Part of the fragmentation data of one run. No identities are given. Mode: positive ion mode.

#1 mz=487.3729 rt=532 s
# intense (> 40 %)
455.346 487.372
# moderate (10–40 %)
456.350
# faint (≤ 10 %)
457.351

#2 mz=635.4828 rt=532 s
# intense (> 40 %)
635.483
# moderate (10–40 %)
323.218
# faint (≤ 10 %)
226.953 285.241 313.268 324.223 351.248 352.252 379.243 380.248 407.274 632.489 633.486

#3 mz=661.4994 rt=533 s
# intense (> 40 %)
661.500
# moderate (10–40 %)
351.251
# faint (≤ 10 %)
177.169 184.083 216.926 216.944 252.877 311.242 320.855 321.168 323.213 333.233 352.252 353.246 379.264 407.270 408.290 591.424 593.409 605.485 659.385 659.477

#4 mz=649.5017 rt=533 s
# intense (> 40 %)
647.490 649.499
# moderate (10–40 %)
337.234
# faint (≤ 10 %)
95.089 158.968 174.952 181.090 200.953 212.227 243.929 244.979 252.869 295.161 309.201 313.280 337.199 339.297 341.299 349.223 493.315 622.024 646.490

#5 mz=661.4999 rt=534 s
# intense (> 40 %)
661.499
# moderate (10–40 %)
351.248
# faint (≤ 10 %)
311.249 320.858 323.213 324.215 339.288 349.192 349.226 352.249 353.261 379.251 380.254 407.279 408.251 591.459 593.472 603.446 605.474 630.478 658.467 659.481

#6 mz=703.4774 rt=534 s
# intense (> 40 %)
226.953 635.488
# moderate (10–40 %)
158.967 184.072 226.912 323.218 632.479 635.433 636.478 701.536
# faint (≤ 10 %)
294.925 362.928 379.260 430.819 430.909 569.406 632.427 637.455 637.508 638.509 700.513 701.415

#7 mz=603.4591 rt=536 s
# intense (> 40 %)
603.457
# moderate (10–40 %)
291.193
# faint (≤ 10 %)
200.951 265.172 285.239 292.191 293.187 293.217 313.255 313.274 319.221 320.224 321.231 347.210 348.225 375.251 532.477 533.455 557.489 601.405 601.453 601.532

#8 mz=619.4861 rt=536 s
# intense (> 40 %)
540.001 619.488
# moderate (10–40 %)
299.255 393.972 413.980 415.972 455.981 475.997 477.984 557.985 558.019 617.463
# faint (≤ 10 %)
158.963 245.944 269.939 295.188 329.942 371.957 391.973 455.937 457.980 617.417

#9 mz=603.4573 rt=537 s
# intense (> 40 %)
603.455
# moderate (10–40 %)
291.190
# faint (≤ 10 %)
97.103 135.008 158.962 200.948 257.231 285.245 292.189 293.169 293.198 313.272 314.274 319.225 320.231 347.170 347.223 348.228 375.253 376.266 601.445 601.499

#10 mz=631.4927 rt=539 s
# intense (> 40 %)
629.477 631.485
# moderate (10–40 %)
158.965 226.951 291.185 319.224 323.218 339.294 629.393
# faint (≤ 10 %)
226.879 292.190 313.269 315.160 321.224 335.248 347.213 351.253 362.930 375.230 377.266 379.250 407.263

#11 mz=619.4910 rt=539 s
# intense (> 40 %)
539.997 619.490
# moderate (10–40 %)
236.232 476.002 477.955 477.996 558.023 617.471
# faint (≤ 10 %)
226.949 299.241 307.230 321.248 331.954 371.975 393.970 394.967 415.976 455.988 457.990 495.977 539.926 541.003

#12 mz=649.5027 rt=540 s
# intense (> 40 %)
649.501
# moderate (10–40 %)
351.252 647.481
# faint (≤ 10 %)
174.959 200.952 243.937 299.266 300.267 310.829 310.935 323.216 335.210 336.217 337.241 352.250 352.285 388.864 393.253 407.266 646.484 646.518 647.377

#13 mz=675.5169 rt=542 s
# intense (> 40 %)
200.955 675.520
# moderate (10–40 %)
184.074 226.948 336.926 351.252 605.480 673.494
# faint (≤ 10 %)
158.960 200.858 252.877 335.215 391.238 404.897 549.408 604.448 606.455 606.493 607.474 607.509 673.371 673.440

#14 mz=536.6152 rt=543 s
# intense (> 40 %)
536.614
# faint (≤ 10 %)
128.956 200.956 206.899 284.291 318.784 502.189 520.267 534.460

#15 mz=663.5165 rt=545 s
# intense (> 40 %)
663.516
# moderate (10–40 %)
158.965 200.957 226.952 351.251 661.504
# faint (≤ 10 %)
158.931 184.890 200.932 216.919 252.879 313.272 323.194 323.227 326.919 352.268 379.250 379.279 407.277 435.305 661.364 661.410

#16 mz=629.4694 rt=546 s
# intense (> 40 %)
629.470
# moderate (10–40 %)
158.969 200.951 226.951 291.189 293.210 317.206 321.241 349.234 373.236 559.425 560.247
# faint (≤ 10 %)
97.101 184.984 200.980 216.913 249.043 318.213 319.235 352.914 364.962 561.428

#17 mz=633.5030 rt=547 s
# intense (> 40 %)
633.501
# moderate (10–40 %)
226.950 631.488
# faint (≤ 10 %)
158.964 200.954 226.907 265.106 286.252 293.193 293.212 295.219 313.283 319.236 321.186 321.241 323.181 323.224 362.914 375.241 377.252 630.472 631.390

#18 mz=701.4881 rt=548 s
# intense (> 40 %)
226.950 633.506
# moderate (10–40 %)
158.966 200.945 634.507 635.494
# faint (≤ 10 %)
239.202 294.866 294.900 294.933 321.232 323.209 362.902 362.922 421.247 430.908 631.418 631.495 632.485 633.363 634.413 699.513

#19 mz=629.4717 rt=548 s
# intense (> 40 %)
200.956 629.466
# moderate (10–40 %)
96.929 158.963 162.054 190.928 218.922 223.210 226.947 289.886 291.194 293.206 313.277 317.200 319.220 321.240 347.233 377.244 559.428 560.159 560.284 560.434

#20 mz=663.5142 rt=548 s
# intense (> 40 %)
663.514
# moderate (10–40 %)
351.248
# faint (≤ 10 %)
158.966 184.892 200.949 226.951 313.268 320.863 323.221 352.250 379.278 407.277 408.269 660.489 660.527 661.498

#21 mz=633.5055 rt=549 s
# intense (> 40 %)
633.505
# moderate (10–40 %)
226.949 631.494
# faint (≤ 10 %)
158.964 200.950 227.953 294.210 294.930 313.276 321.236 322.247 323.217 337.272 350.269 362.928 377.159 377.265 378.269 379.237 585.515 630.484 631.410

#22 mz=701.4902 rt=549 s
# intense (> 40 %)
633.506 634.505
# moderate (10–40 %)
158.964 226.952 635.478
# faint (≤ 10 %)
200.951 294.937 297.080 313.246 321.239 321.274 335.239 362.857 362.937 435.246 631.491 632.513 633.365 636.499 699.413 699.465 699.513

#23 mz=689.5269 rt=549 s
# intense (> 40 %)
689.531
# moderate (10–40 %)
351.253
# faint (≤ 10 %)
184.075 200.956 216.921 226.919 226.953 313.269 352.795 361.255 379.269 380.241 435.302 619.467 620.491 621.476 633.511 634.511 686.442 686.563 687.419 687.519

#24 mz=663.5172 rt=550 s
# intense (> 40 %)
663.517
# faint (≤ 10 %)
313.269 351.249 352.256 407.274 408.277 660.524 661.511

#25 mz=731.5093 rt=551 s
# intense (> 40 %)
663.518 664.521
# moderate (10–40 %)
226.948 660.525 664.449 729.504
# faint (≤ 10 %)
141.133 200.952 351.261 408.288 585.457 659.510 660.472 661.491 661.543 663.359 665.530 666.528 687.448 695.511 728.550 729.417

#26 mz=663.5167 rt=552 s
# intense (> 40 %)
663.517
# moderate (10–40 %)
351.249
# faint (≤ 10 %)
313.273 314.279 323.216 352.254 407.279 408.282 660.528 661.515

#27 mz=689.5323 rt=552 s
# intense (> 40 %)
689.532
# moderate (10–40 %)
351.249
# faint (≤ 10 %)
158.963 216.925 226.956 339.281 349.198 352.251 379.282 407.274 408.239 408.279 631.499 633.455 633.512 686.519 687.443 687.510

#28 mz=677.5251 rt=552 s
# intense (> 40 %)
675.520 677.531
# moderate (10–40 %)
200.952 226.952
# faint (≤ 10 %)
184.067 239.241 281.154 323.221 336.919 337.201 341.308 351.247 364.167 364.268 365.259 393.263 407.273 521.398 544.281 606.470 646.454 674.533

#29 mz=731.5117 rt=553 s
# intense (> 40 %)
663.524 664.527
# moderate (10–40 %)
226.953 351.248 659.536 660.528 665.488 665.520 729.546
# faint (≤ 10 %)
158.968 200.952 252.881 293.207 319.191 351.179 407.277 475.301 491.321 587.472 661.528 663.342 728.568

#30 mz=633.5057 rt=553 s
# intense (> 40 %)
631.490 633.505
# moderate (10–40 %)
319.223
# faint (≤ 10 %)
158.965 226.951 293.209 313.275 320.233 321.236 322.246 375.251 377.261

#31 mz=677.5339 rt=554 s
# intense (> 40 %)
200.954 675.519 677.529
# moderate (10–40 %)
336.925 351.247
# faint (≤ 10 %)
97.104 201.955 202.959 226.963 252.876 307.159 323.224 335.202 337.242 339.256 352.243 365.253 379.240 379.276 607.482 674.492 675.434

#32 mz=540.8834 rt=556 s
# intense (> 40 %)
200.953
# moderate (10–40 %)
135.006 501.386 537.608
# faint (≤ 10 %)
158.971 226.948 256.257 257.274 283.258 284.295 299.113 311.297 312.285 336.926 469.369 470.380 538.518 538.612

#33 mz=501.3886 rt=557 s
# intense (> 40 %)
469.364 501.393
# moderate (10–40 %)
158.963 184.889 226.951 470.360
# faint (≤ 10 %)
162.050 226.875 252.878 253.853 320.872 447.956 469.219 470.267 471.369

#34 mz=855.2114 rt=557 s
# intense (> 40 %)
855.206
# faint (≤ 10 %)
158.963 167.057 184.077 200.950 216.924 218.918 225.056 226.952 242.935 244.983 294.942 300.063 310.918 355.076 362.922 378.907 446.907 469.325 515.894 649.532 853.591

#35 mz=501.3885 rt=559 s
# intense (> 40 %)
158.965 226.952 469.361 501.391
# moderate (10–40 %)
184.890 252.882 470.366
# faint (≤ 10 %)
158.943 229.058 463.345 469.250 470.319 471.363 472.352

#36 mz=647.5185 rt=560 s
# intense (> 40 %)
647.520
# moderate (10–40 %)
135.001 351.250 645.491
# faint (≤ 10 %)
107.068 158.963 216.933 226.953 256.030 265.159 321.231 335.256 377.264 536.391 644.482

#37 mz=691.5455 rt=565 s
# intense (> 40 %)
691.544
# moderate (10–40 %)
200.947 216.922 226.950 689.461 689.528
# faint (≤ 10 %)
158.963 176.071 184.064 193.134 218.920 284.922 294.932 323.209 351.251 379.263 407.271 420.877 435.304 659.505 688.481 688.553

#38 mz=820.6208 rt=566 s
# intense (> 40 %)
226.952 820.631
# moderate (10–40 %)
158.966 200.952 216.934 818.573
# faint (≤ 10 %)
181.091 194.205 225.073 284.922 343.847 378.928 393.353 394.821 410.855 420.895 422.832 463.220 624.857 686.606 816.588 817.562

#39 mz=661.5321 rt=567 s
# intense (> 40 %)
661.538
# moderate (10–40 %)
158.966 313.269 659.522
# faint (≤ 10 %)
200.959 218.910 244.964 256.890 260.934 264.269 320.877 323.220 349.268 351.239 352.257 456.837 633.205 658.363 658.435 658.486 658.570 659.414

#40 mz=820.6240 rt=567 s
# intense (> 40 %)
820.629
# moderate (10–40 %)
216.927
# faint (≤ 10 %)
200.960 218.914 226.951 243.936 286.988 342.875 351.243 352.901 378.883 589.363 638.514 643.510 686.572 687.577 817.525 817.560 817.604 818.500 818.565 818.603

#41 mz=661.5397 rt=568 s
# intense (> 40 %)
661.531
# moderate (10–40 %)
226.951 349.260 659.510
# faint (≤ 10 %)
150.935 158.966 218.924 293.215 319.221 326.232 349.220 351.232 377.296 405.290 422.885 658.510

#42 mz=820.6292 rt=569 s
# intense (> 40 %)
820.626
# moderate (10–40 %)
158.963 216.920 218.918 226.954 686.586 687.550 817.589
# faint (≤ 10 %)
129.988 200.958 206.899 310.868 336.932 362.931 410.858 420.887 560.247 560.530 817.534 818.614

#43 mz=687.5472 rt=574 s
# intense (> 40 %)
351.239 685.435 687.550
# moderate (10–40 %)
200.954 216.925 226.933 226.954 379.259 407.281 549.438 684.551 684.598 685.358 685.538 685.610
# faint (≤ 10 %)
116.869 208.960 218.926 227.120 270.994 336.931 349.276

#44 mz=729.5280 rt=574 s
# intense (> 40 %)
661.545 662.543
# moderate (10–40 %)
226.954 659.537 663.499 663.540 664.528 685.440 686.424
# faint (≤ 10 %)
119.092 158.958 200.954 250.874 313.272 320.872 336.932 659.499 661.291 687.449 726.519 727.474 727.530

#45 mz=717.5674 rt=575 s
# intense (> 40 %)
717.571
# moderate (10–40 %)
158.962 200.954 226.951 351.240 407.284 715.513
# faint (≤ 10 %)
174.953 184.067 216.913 242.945 244.961 310.946 314.283 319.235 335.180 378.917 435.306 647.493 647.545 714.575 715.573

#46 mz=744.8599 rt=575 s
# intense (> 40 %)
200.953
# moderate (10–40 %)
226.952 336.928 404.914
# faint (≤ 10 %)
158.966 197.081 201.962 228.961 268.939 270.969 308.224 342.891 407.027 485.361 489.301 676.563

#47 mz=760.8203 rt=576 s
# intense (> 40 %)
226.952
# moderate (10–40 %)
158.965 200.958 216.923 218.919 352.900 420.884 691.552 692.563
# faint (≤ 10 %)
107.074 226.890 285.924 294.930 362.922 430.832 490.868 498.893 505.293 689.493 690.488 693.569 758.594

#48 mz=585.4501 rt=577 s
# intense (> 40 %)
585.453
# moderate (10–40 %)
158.967 226.956
# faint (≤ 10 %)
176.060 177.050 177.112 216.930 244.980 270.974 291.219 314.983 384.837 511.388 512.321 513.389 518.310 529.363 529.426 583.506

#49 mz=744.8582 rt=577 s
# intense (> 40 %)
200.953 336.927
# moderate (10–40 %)
226.952 270.980 404.914
# faint (≤ 10 %)
158.960 172.039 208.887 216.931 226.912 272.021 405.318 434.308 472.931 491.301 650.866 673.524 687.590 727.686 741.491

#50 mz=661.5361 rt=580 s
# intense (> 40 %)
659.525 661.531
# moderate (10–40 %)
200.950 216.926 319.216 321.244 375.244
# faint (≤ 10 %)
142.947 149.133 158.965 226.952 252.876 294.217 323.207 330.952 341.277 347.275 349.270 365.276 368.238 659.358 659.394

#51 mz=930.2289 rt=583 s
# intense (> 40 %)
226.954 930.225
# moderate (10–40 %)
158.956 200.958 216.923 362.932 420.880
# faint (≤ 10 %)
226.901 276.117 320.853 336.895 354.883 406.952 422.826 456.843 542.246 563.475 660.521 927.601 927.696 928.567 928.651

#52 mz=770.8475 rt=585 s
# intense (> 40 %)
226.952
# moderate (10–40 %)
158.967 362.924
# faint (≤ 10 %)
158.945 184.074 227.955 228.924 259.145 294.941 353.076 363.931 430.870 430.917 498.887 564.447 635.541 636.490 768.601

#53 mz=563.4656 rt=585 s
# intense (> 40 %)
158.966 226.951
# moderate (10–40 %)
158.922 563.470
# faint (≤ 10 %)
293.985 561.456

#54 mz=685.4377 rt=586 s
# intense (> 40 %)
685.432
# faint (≤ 10 %)
158.958 159.970 200.950 216.930 218.896 226.953 430.912 547.467 619.500 682.454 683.468 683.513

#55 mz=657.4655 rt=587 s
# intense (> 40 %)
589.476 590.485
# moderate (10–40 %)
591.479
# faint (≤ 10 %)
135.006 158.972 216.923 218.921 226.951 228.935 250.959 252.856 319.227 519.295 589.354 590.381 655.522

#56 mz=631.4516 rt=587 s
# intense (> 40 %)
226.952
# moderate (10–40 %)
158.966 563.455
# faint (≤ 10 %)
161.021 186.001 218.925 230.035 294.928 362.930 564.492 565.458 629.535

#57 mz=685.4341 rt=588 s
# intense (> 40 %)
685.435
# faint (≤ 10 %)
615.504

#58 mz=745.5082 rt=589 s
# intense (> 40 %)
200.955
# moderate (10–40 %)
158.969 226.950 336.925
# faint (≤ 10 %)
134.998 270.953 270.986 294.944 379.898 404.918 410.243 472.889 540.882 589.456 675.565 677.519 685.421 686.449 742.570 743.588

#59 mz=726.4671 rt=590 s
# intense (> 40 %)
685.436 686.441
# moderate (10–40 %)
687.444
# faint (≤ 10 %)
589.470 688.449

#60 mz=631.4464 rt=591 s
# intense (> 40 %)
158.967 226.952
# moderate (10–40 %)
563.454 564.466
# faint (≤ 10 %)
135.004 200.945 218.909 227.964 285.237 362.928 435.131 563.390 564.415 629.541

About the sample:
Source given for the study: animalia
Mass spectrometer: maXis
Preparation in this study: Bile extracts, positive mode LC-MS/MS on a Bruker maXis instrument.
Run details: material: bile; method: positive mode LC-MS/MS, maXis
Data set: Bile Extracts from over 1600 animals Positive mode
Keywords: Bile Acids, Animals, Bile Salts
